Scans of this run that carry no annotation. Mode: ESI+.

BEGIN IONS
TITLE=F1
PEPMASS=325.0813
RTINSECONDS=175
90.037 11
98.899 9
120.049 31
136.052 9
146.027 18
147.034 9
159.068 11
162.040 17
172.046 28
190.033 100
203.107 9
224.026 9
258.082 9
298.691 12
END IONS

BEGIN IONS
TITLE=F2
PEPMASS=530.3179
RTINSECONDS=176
70.067 4
120.085 4
127.090 23
155.083 26
156.086 4
183.152 3
217.136 5
229.158 100
230.160 12
245.127 2
274.154 3
284.142 8
302.157 3
371.212 2
END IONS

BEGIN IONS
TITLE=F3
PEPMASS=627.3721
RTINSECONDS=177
110.082 12
183.151 16
217.137 12
229.157 100
240.168 12
245.133 12
286.173 31
314.674 12
337.226 12
383.229 94
384.236 24
484.306 13
505.751 11
566.228 10
END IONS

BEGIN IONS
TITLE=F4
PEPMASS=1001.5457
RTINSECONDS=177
120.083 15
183.154 31
229.158 19
230.121 32
232.088 14
233.130 18
261.120 19
337.224 100
338.230 47
365.228 49
484.289 17
484.464 15
562.257 16
594.335 57
END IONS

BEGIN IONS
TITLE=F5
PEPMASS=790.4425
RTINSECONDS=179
136.077 9
155.087 11
217.138 17
229.158 69
233.133 11
252.139 8
261.125 29
269.145 8
286.177 24
365.220 10
383.230 100
384.234 28
408.183 11
530.294 19
END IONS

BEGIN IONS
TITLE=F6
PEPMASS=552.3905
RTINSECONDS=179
70.065 22
98.058 11
136.079 18
183.153 41
211.148 20
213.102 20
229.156 100
230.153 29
235.147 11
245.172 11
246.131 11
324.229 19
325.243 13
342.231 18
END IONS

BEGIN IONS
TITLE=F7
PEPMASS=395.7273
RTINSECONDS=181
70.066 100
110.069 20
120.082 35
136.079 100
137.077 19
155.075 23
217.137 76
229.160 35
233.131 35
245.130 60
246.142 25
261.125 35
273.123 18
285.177 17
END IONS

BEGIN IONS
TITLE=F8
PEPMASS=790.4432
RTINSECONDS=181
136.080 8
155.083 23
217.138 13
229.157 89
230.161 12
233.130 18
245.126 13
261.123 28
286.177 40
383.231 100
384.236 17
390.183 6
408.198 21
530.298 23
END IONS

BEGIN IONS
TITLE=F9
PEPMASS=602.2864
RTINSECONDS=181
70.066 22
116.075 20
167.081 28
211.143 13
217.136 100
218.134 11
229.155 27
243.079 17
245.135 40
246.136 12
257.096 18
263.152 11
340.139 42
360.196 39
END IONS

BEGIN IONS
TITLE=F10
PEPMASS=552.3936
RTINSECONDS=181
70.066 10
97.070 6
155.082 12
183.151 34
211.147 73
229.157 100
230.162 9
245.135 6
324.225 22
326.209 5
328.114 9
342.241 5
343.239 7
439.287 7
END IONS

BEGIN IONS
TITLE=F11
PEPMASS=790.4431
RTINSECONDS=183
136.076 10
155.085 16
217.138 6
229.158 66
230.158 8
233.131 16
245.133 10
261.129 18
286.180 30
365.217 6
383.231 100
384.235 22
408.191 9
530.291 15
END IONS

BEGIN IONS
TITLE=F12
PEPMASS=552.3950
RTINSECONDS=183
70.066 6
126.059 4
183.152 32
211.147 42
212.146 3
229.156 100
230.162 14
287.183 3
306.216 5
324.231 12
342.240 5
347.344 3
421.286 3
439.283 3
END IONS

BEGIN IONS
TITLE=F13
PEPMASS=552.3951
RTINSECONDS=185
70.066 4
86.098 8
183.151 29
184.153 6
211.146 43
212.154 6
229.157 100
230.158 14
255.163 3
306.218 4
324.230 17
342.238 3
421.289 3
439.300 4
END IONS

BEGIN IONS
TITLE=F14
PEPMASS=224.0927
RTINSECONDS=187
152.052 8
169.082 3
170.064 4
171.059 4
179.063 100
180.064 11
181.082 6
182.081 2
196.089 2
197.075 3
198.072 2
207.057 35
208.059 9
END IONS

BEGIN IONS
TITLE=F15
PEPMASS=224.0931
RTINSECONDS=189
152.054 7
153.052 4
154.050 2
170.061 3
171.059 5
179.063 100
180.067 21
181.079 6
196.089 2
197.073 10
207.058 40
208.061 9
END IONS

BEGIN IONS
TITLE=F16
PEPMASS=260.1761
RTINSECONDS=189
104.054 26
118.073 23
130.067 23
146.062 34
155.082 22
159.068 31
172.073 28
175.065 100
176.068 25
182.089 35
188.070 48
190.070 23
242.078 27
245.152 27
END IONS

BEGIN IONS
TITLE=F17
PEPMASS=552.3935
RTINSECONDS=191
70.065 20
159.052 10
183.154 19
191.082 10
211.144 42
229.157 100
230.156 12
237.056 8
246.121 9
248.105 9
255.172 8
263.114 9
318.181 10
462.235 9
END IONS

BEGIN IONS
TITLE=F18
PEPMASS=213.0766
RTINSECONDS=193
94.041 7
98.064 8
118.066 12
130.073 8
157.075 7
159.034 6
171.055 5
177.041 5
180.065 6
185.076 100
186.056 20
199.112 5
211.087 5
211.180 5
END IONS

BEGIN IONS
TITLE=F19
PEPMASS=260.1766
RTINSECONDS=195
111.047 22
119.072 20
146.065 16
159.066 26
168.083 17
172.081 25
173.086 17
175.066 100
188.078 19
190.121 21
202.808 21
212.098 19
242.156 27
244.035 17
END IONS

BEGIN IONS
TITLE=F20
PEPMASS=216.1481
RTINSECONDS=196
69.034 13
105.045 13
120.062 9
130.067 10
154.060 11
157.009 11
159.069 100
160.070 10
172.071 10
174.086 12
184.075 8
185.087 26
201.059 9
214.125 18
END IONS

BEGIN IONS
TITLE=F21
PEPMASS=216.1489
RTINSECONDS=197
92.065 4
118.059 3
131.070 3
145.046 3
147.068 2
158.065 5
159.071 100
160.072 12
172.081 6
173.082 7
174.086 5
175.063 2
200.112 3
END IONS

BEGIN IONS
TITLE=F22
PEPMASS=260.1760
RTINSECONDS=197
145.050 10
146.057 11
147.067 9
148.075 10
159.067 13
162.056 9
172.084 21
175.064 100
176.071 10
184.073 16
187.060 10
188.076 15
214.136 8
258.155 18
END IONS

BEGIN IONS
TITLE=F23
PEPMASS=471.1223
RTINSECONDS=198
197.130 7
211.133 8
217.140 8
229.155 7
245.165 6
247.047 100
248.048 20
265.072 6
272.175 6
296.042 7
346.073 6
416.231 7
426.226 6
439.232 8
END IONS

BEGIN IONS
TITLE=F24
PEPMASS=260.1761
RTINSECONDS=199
81.067 12
130.067 9
147.067 15
159.068 40
162.056 17
175.066 100
176.070 25
177.041 10
186.097 11
187.094 18
188.070 26
201.087 11
221.928 12
258.174 19
END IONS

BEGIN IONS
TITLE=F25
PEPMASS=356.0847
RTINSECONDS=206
179.065 65
180.067 19
197.084 14
207.059 91
219.028 31
225.069 37
237.043 31
238.029 13
253.046 18
255.047 100
256.053 13
258.041 14
273.063 47
291.076 21
END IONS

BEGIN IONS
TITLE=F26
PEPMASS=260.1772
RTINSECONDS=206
146.060 13
147.064 15
159.070 47
160.074 28
169.092 13
172.076 16
172.952 15
175.065 100
180.065 13
183.122 14
186.097 10
188.083 15
214.126 19
258.181 11
END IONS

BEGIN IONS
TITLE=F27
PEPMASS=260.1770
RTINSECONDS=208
130.067 55
143.099 25
145.050 23
146.065 25
147.068 85
159.069 84
162.062 21
172.081 71
173.086 50
175.064 100
176.070 34
186.096 17
188.073 54
242.147 18
END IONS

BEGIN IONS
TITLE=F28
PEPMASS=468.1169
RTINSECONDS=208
207.060 5
225.072 7
244.045 11
244.168 10
247.049 100
253.040 12
255.039 5
260.051 4
260.720 6
262.070 4
273.052 12
295.241 4
319.232 5
412.291 9
END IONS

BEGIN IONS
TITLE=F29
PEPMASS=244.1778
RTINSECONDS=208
117.049 9
158.064 12
159.069 100
160.079 13
162.056 23
172.076 41
174.051 9
175.062 12
184.085 10
185.081 12
187.085 9
198.102 9
216.107 9
242.150 21
END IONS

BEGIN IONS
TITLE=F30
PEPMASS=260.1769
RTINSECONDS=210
130.067 9
133.055 26
146.061 11
147.070 27
158.073 9
159.067 25
173.085 10
175.062 100
176.072 23
180.108 9
183.053 12
188.078 16
190.088 15
258.187 23
END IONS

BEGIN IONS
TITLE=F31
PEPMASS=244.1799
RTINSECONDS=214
158.062 16
159.070 100
160.071 14
162.064 8
168.075 9
172.077 34
173.115 7
175.088 8
184.077 17
185.086 16
186.093 9
202.082 10
212.116 8
242.156 18
END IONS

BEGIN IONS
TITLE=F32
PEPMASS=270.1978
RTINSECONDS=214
121.041 17
134.074 21
144.092 24
156.084 19
159.070 100
172.078 61
182.098 19
184.072 49
185.083 31
186.093 17
198.088 36
225.101 17
238.167 20
244.128 18
END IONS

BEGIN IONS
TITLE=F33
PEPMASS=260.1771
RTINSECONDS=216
146.061 18
147.069 16
158.067 11
159.072 23
160.070 8
162.056 10
172.082 15
175.064 100
176.072 6
186.091 23
188.077 16
198.096 4
202.082 5
258.154 19
END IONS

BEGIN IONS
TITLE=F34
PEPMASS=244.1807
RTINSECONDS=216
97.988 11
120.048 9
145.066 9
159.072 100
162.056 15
168.083 21
172.081 92
173.078 27
175.071 8
184.073 22
185.086 16
186.090 42
214.117 14
242.154 46
END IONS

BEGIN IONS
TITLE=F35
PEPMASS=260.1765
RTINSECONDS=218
120.083 9
130.067 16
145.050 8
146.062 18
147.068 34
159.070 44
162.061 14
172.084 13
175.066 100
176.067 14
186.063 9
188.070 23
198.088 14
200.112 9
END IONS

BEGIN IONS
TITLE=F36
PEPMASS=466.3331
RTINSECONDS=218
171.121 50
183.120 26
191.144 26
199.150 34
209.133 34
210.134 27
213.167 73
227.149 53
243.180 30
244.178 23
319.236 52
337.255 100
338.259 43
412.282 94
END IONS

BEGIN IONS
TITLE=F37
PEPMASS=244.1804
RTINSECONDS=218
91.055 6
130.067 20
133.050 5
146.061 5
159.071 100
160.081 14
172.079 63
173.086 9
174.057 8
184.077 22
185.082 13
213.083 5
224.146 6
242.154 13
END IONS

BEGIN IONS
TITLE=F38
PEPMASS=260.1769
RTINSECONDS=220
146.060 22
147.067 5
159.072 21
162.053 5
168.075 7
172.073 10
173.086 6
175.065 100
176.058 6
186.090 12
188.071 30
189.084 5
198.088 7
258.180 17
END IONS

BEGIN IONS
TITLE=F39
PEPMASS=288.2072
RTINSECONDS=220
142.064 8
147.051 12
159.073 15
160.075 9
172.083 26
173.078 11
174.060 9
184.078 9
186.058 10
188.081 8
270.189 100
271.193 15
272.172 9
286.193 15
END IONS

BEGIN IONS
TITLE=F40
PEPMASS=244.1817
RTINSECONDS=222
128.054 4
130.067 11
146.060 8
158.062 7
159.071 100
160.075 4
172.078 52
173.083 10
175.062 4
184.077 17
185.085 12
186.089 8
242.078 5
242.157 21
END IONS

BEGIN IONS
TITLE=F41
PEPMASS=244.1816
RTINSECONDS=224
130.069 5
146.060 6
159.069 100
160.073 8
162.056 4
168.083 7
172.077 27
173.081 12
184.076 7
185.082 10
186.091 8
188.063 4
198.097 5
242.158 14
END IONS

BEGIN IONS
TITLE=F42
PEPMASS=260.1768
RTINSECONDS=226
146.062 15
147.072 10
158.061 15
159.069 76
162.057 17
172.082 31
175.064 100
176.070 13
184.077 14
186.085 17
187.094 14
188.075 19
214.125 12
258.182 12
END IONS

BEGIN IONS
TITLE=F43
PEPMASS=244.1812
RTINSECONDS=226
130.071 6
131.075 4
144.051 3
158.061 7
159.070 100
160.075 17
168.075 3
169.090 3
172.076 37
173.084 18
184.075 25
185.084 11
186.089 4
242.154 16
END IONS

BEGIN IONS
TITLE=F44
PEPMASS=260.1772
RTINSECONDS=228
146.060 14
147.069 15
158.066 11
159.069 69
162.059 12
172.075 16
173.078 13
175.065 100
176.066 9
186.092 24
187.089 8
188.073 18
189.078 9
258.151 9
END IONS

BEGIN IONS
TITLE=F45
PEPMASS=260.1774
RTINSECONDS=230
146.062 17
147.070 38
158.062 21
159.070 80
160.074 10
162.059 12
172.076 19
175.065 100
176.070 22
184.072 6
186.092 25
188.072 30
198.097 13
258.158 11
END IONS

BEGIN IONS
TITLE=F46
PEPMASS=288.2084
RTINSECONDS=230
158.062 6
159.071 31
160.077 4
172.078 13
173.084 2
175.063 3
184.075 6
185.085 3
186.092 11
198.090 4
199.101 5
270.187 100
271.191 18
286.178 4
END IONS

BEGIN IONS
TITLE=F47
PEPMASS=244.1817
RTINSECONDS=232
130.067 4
147.072 5
158.071 4
159.070 100
160.075 30
168.081 6
171.091 4
172.079 60
173.083 11
175.067 11
184.078 20
185.082 11
188.072 4
242.157 18
END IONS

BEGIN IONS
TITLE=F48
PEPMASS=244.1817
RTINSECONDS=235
130.067 5
146.061 4
158.063 9
159.070 100
160.076 16
168.084 4
172.078 41
173.084 11
175.064 3
184.077 39
185.083 23
186.088 7
198.093 4
242.156 35
END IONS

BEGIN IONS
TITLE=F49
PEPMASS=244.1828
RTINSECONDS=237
120.045 2
130.071 2
158.062 3
159.071 100
160.074 20
172.079 42
173.085 13
184.078 8
185.084 4
186.087 4
242.154 6
END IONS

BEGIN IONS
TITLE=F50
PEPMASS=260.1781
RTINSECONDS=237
130.066 4
146.061 9
147.071 27
159.070 22
162.055 11
172.077 6
175.065 100
176.070 15
186.086 11
188.072 30
189.077 6
200.106 4
202.086 5
258.181 10
END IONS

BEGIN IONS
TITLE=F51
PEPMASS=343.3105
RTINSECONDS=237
82.074 6
83.088 6
183.174 17
199.076 4
202.100 5
208.033 7
208.161 5
240.234 100
241.231 7
244.165 11
296.239 8
302.137 7
322.993 10
END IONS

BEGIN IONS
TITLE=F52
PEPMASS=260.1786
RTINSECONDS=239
130.070 4
146.063 11
147.071 15
158.060 4
159.071 22
160.076 4
162.059 7
172.078 8
175.066 100
176.069 18
186.090 7
188.073 21
189.080 5
258.185 8
END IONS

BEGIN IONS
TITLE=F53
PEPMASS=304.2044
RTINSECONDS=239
130.072 8
146.065 7
158.063 16
159.068 12
160.076 14
162.097 6
184.081 8
186.058 10
188.072 10
198.092 15
219.145 8
240.128 7
286.181 100
287.186 12
END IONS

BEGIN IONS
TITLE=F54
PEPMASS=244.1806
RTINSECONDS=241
96.080 12
117.057 12
130.082 11
131.072 9
146.057 18
159.070 100
160.066 9
161.076 11
172.078 32
173.080 22
184.070 22
185.083 19
186.069 16
188.072 10
END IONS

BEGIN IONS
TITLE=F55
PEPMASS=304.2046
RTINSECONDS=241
91.049 11
132.045 8
146.062 11
147.045 9
158.057 16
159.073 8
174.089 9
175.062 16
176.071 9
184.069 12
189.070 9
198.097 9
276.143 8
286.182 100
END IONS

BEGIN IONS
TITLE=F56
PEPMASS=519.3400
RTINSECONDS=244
159.072 3
227.085 4
234.063 5
244.035 5
258.190 6
259.156 3
260.166 100
261.167 10
286.103 6
336.137 5
348.674 3
401.219 3
409.157 10
456.143 4
END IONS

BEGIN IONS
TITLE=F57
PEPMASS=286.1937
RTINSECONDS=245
158.065 32
159.069 76
160.071 33
172.077 49
175.068 100
183.072 92
186.056 86
188.076 45
198.097 70
200.080 49
212.107 37
226.125 37
254.236 33
284.202 55
END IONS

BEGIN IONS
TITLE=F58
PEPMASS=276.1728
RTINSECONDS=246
146.062 12
147.065 9
159.071 9
160.071 10
169.972 11
175.066 81
176.067 14
178.048 15
186.093 15
202.084 13
212.086 10
258.154 10
273.215 25
274.179 100
END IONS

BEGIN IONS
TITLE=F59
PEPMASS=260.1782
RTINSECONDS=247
130.066 3
146.062 12
147.069 24
148.073 4
159.070 6
172.079 3
174.061 3
175.065 100
176.067 11
177.075 2
186.062 7
188.073 15
189.076 3
258.178 7
END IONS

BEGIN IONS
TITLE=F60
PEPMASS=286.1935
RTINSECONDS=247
146.057 31
155.074 39
159.069 100
160.076 33
172.079 67
173.083 33
174.058 49
175.062 97
184.077 68
185.086 69
186.057 48
188.072 57
198.097 53
200.076 37
END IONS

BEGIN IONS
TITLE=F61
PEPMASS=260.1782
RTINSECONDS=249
130.066 3
146.062 20
147.070 28
148.072 4
159.073 5
162.058 3
175.066 100
176.069 19
177.069 3
186.056 8
188.074 25
189.078 8
202.092 4
258.176 7
END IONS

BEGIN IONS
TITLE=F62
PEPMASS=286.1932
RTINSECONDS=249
146.065 36
158.059 21
159.069 28
172.079 67
175.065 72
183.069 26
184.075 71
186.061 100
187.058 20
188.070 60
198.096 55
240.134 25
268.173 28
284.194 21
END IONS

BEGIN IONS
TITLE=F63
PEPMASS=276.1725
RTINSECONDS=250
144.069 10
147.071 9
159.068 18
160.074 16
175.060 44
176.064 15
188.070 29
190.088 9
203.089 19
218.042 11
265.206 16
273.206 18
274.185 100
276.169 30
END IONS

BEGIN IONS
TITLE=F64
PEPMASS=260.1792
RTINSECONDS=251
130.067 3
146.062 15
147.070 24
148.074 2
162.055 2
175.066 100
176.068 19
186.059 2
188.073 22
189.078 7
258.181 4
END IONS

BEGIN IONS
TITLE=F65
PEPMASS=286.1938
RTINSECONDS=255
146.061 29
158.067 38
159.070 100
162.060 28
172.077 31
174.059 23
175.068 42
183.073 39
184.077 82
186.059 51
188.072 39
198.094 89
212.107 29
284.198 42
END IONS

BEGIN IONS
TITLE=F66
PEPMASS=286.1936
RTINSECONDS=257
158.062 17
159.068 100
160.076 54
162.055 16
172.079 53
175.062 34
176.070 14
184.079 68
185.084 38
186.061 23
198.092 72
199.099 14
201.077 13
284.195 24
END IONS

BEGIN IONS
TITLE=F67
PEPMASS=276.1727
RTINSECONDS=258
146.058 10
159.066 8
160.068 6
161.076 6
162.054 8
175.064 42
176.065 7
188.072 27
189.079 7
202.087 8
214.122 5
230.120 6
273.204 22
274.185 100
END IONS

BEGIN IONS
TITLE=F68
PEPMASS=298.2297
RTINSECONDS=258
114.089 21
130.057 22
159.069 100
162.064 24
172.082 76
173.081 34
184.072 19
186.093 22
190.087 19
197.081 30
210.088 36
226.125 23
268.204 18
296.197 29
END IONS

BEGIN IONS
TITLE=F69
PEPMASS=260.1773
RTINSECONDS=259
146.062 18
147.068 18
159.071 4
174.054 5
175.064 100
176.069 13
186.057 75
187.059 11
188.072 24
189.077 7
200.071 4
201.080 6
202.086 5
258.151 46
END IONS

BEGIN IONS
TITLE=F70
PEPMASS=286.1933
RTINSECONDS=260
158.062 25
159.069 100
160.076 24
162.061 21
172.077 45
175.064 61
183.069 37
184.077 71
185.089 19
186.063 58
188.072 24
198.095 76
199.097 27
284.199 66
END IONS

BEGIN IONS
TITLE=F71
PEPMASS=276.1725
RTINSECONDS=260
146.065 17
147.065 8
148.075 6
159.069 23
160.073 6
172.077 9
173.084 9
175.066 37
176.067 11
186.096 5
187.094 5
188.070 6
273.203 34
274.184 100
END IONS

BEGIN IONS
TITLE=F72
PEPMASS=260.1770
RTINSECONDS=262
146.061 20
147.071 18
174.055 9
175.065 100
176.072 12
186.057 73
187.060 7
188.071 19
189.074 4
200.073 10
202.090 7
203.083 4
214.088 4
258.151 41
END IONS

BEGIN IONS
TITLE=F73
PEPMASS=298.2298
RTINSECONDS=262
130.067 28
146.074 13
159.070 100
160.080 17
162.056 22
172.077 69
173.081 36
174.085 15
184.081 13
197.068 12
200.102 13
211.096 15
212.114 21
296.201 32
END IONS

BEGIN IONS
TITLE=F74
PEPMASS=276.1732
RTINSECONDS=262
146.059 6
147.068 14
159.073 11
160.075 13
161.074 8
172.073 11
173.079 11
174.088 9
175.065 27
176.070 17
188.068 7
189.078 5
273.206 60
274.188 100
END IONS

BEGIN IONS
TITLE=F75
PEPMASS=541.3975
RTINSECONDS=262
150.974 3
159.068 6
185.077 5
200.147 4
216.802 3
270.187 100
271.188 19
272.203 63
273.203 9
274.187 5
275.211 3
284.208 3
357.139 4
401.215 3
END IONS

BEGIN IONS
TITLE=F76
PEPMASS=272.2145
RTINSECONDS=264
130.069 3
158.062 3
159.071 79
160.075 14
168.083 10
172.079 42
173.083 11
184.079 70
185.085 33
186.092 14
187.093 3
198.094 6
199.100 2
270.189 100
END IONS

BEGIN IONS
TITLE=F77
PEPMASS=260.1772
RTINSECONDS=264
130.067 7
146.063 16
147.066 15
174.057 8
175.065 100
176.068 24
186.057 63
187.055 16
188.071 36
189.079 7
190.097 7
200.068 7
201.083 5
258.154 37
END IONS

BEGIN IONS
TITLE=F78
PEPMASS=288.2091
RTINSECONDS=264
158.061 21
159.072 83
160.075 24
162.059 29
172.078 35
175.067 34
184.077 35
186.077 16
187.092 13
188.073 21
198.093 37
199.099 12
212.105 14
286.183 100
END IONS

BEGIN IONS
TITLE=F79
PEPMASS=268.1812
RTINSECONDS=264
158.064 4
159.070 33
160.077 2
168.083 18
170.064 2
172.079 22
173.086 3
183.071 4
184.078 100
185.086 58
186.094 15
198.094 10
199.102 6
END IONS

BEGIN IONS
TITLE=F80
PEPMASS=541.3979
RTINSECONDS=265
159.070 6
184.069 3
261.112 3
270.189 100
271.187 19
272.202 75
273.204 10
275.191 3
288.112 3
288.208 4
333.991 6
395.270 3
395.482 4
475.220 3
END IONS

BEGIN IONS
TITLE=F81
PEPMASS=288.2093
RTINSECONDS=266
146.060 12
158.061 22
159.072 81
160.072 28
162.056 40
172.079 22
175.066 33
183.072 28
184.076 50
185.083 22
186.087 24
198.093 37
199.101 13
286.183 100
END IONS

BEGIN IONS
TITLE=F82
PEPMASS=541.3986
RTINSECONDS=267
266.288 3
270.188 100
271.191 11
272.202 48
273.200 8
286.189 3
324.152 5
345.149 2
401.227 2
402.230 2
408.312 2
496.221 2
END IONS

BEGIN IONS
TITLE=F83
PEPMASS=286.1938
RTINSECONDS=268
146.059 21
158.062 24
159.070 100
162.056 33
172.079 27
175.064 31
176.069 26
183.068 28
184.077 72
185.084 28
186.065 26
198.092 97
199.097 17
284.204 17
END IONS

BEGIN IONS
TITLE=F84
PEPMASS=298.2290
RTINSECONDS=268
158.064 8
159.069 100
160.059 8
172.077 58
173.083 23
183.071 10
184.072 15
185.082 11
186.095 19
188.075 10
196.075 8
198.093 17
216.117 9
296.206 32
END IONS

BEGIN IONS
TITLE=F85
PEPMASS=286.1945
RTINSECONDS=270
159.071 100
162.056 37
172.079 33
174.059 22
175.065 40
183.069 41
184.078 64
185.083 20
186.064 32
188.073 20
198.095 74
199.100 29
212.110 17
284.200 53
END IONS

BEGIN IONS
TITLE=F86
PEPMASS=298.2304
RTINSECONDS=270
145.050 9
159.069 100
160.076 10
172.077 34
173.082 12
176.067 5
184.078 7
186.090 6
196.074 5
210.089 6
214.125 6
224.107 5
240.137 5
296.202 22
END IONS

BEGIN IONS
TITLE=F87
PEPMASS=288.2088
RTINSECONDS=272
146.060 26
147.071 15
158.062 11
159.070 73
162.054 26
172.078 26
174.061 16
175.065 54
184.075 37
186.067 15
188.074 20
198.092 21
214.124 12
286.184 100
END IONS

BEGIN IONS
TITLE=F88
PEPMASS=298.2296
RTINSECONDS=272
146.057 9
158.065 23
159.071 100
160.070 19
168.083 11
172.077 92
173.085 32
184.078 26
185.088 13
186.095 19
198.097 17
210.094 24
247.022 10
296.203 50
END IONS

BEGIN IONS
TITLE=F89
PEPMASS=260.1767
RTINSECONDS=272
105.071 6
133.050 7
141.980 5
146.060 31
147.068 33
161.044 6
175.064 100
176.068 14
186.056 21
187.068 9
188.070 16
189.084 10
190.079 5
258.147 34
END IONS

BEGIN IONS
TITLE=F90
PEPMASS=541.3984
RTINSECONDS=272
185.082 2
270.188 100
271.192 16
272.203 71
273.207 17
END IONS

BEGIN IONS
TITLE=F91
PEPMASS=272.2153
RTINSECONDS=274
130.068 4
158.061 3
159.071 100
160.075 17
168.084 5
172.079 58
173.084 14
184.078 28
185.084 18
186.091 9
198.095 3
270.188 42
END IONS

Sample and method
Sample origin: Pseudomonas aeruginosa
MS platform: microTOF LC
Genotype: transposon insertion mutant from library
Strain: PA14
Extract: ethyl acetate/methanol
Dataset: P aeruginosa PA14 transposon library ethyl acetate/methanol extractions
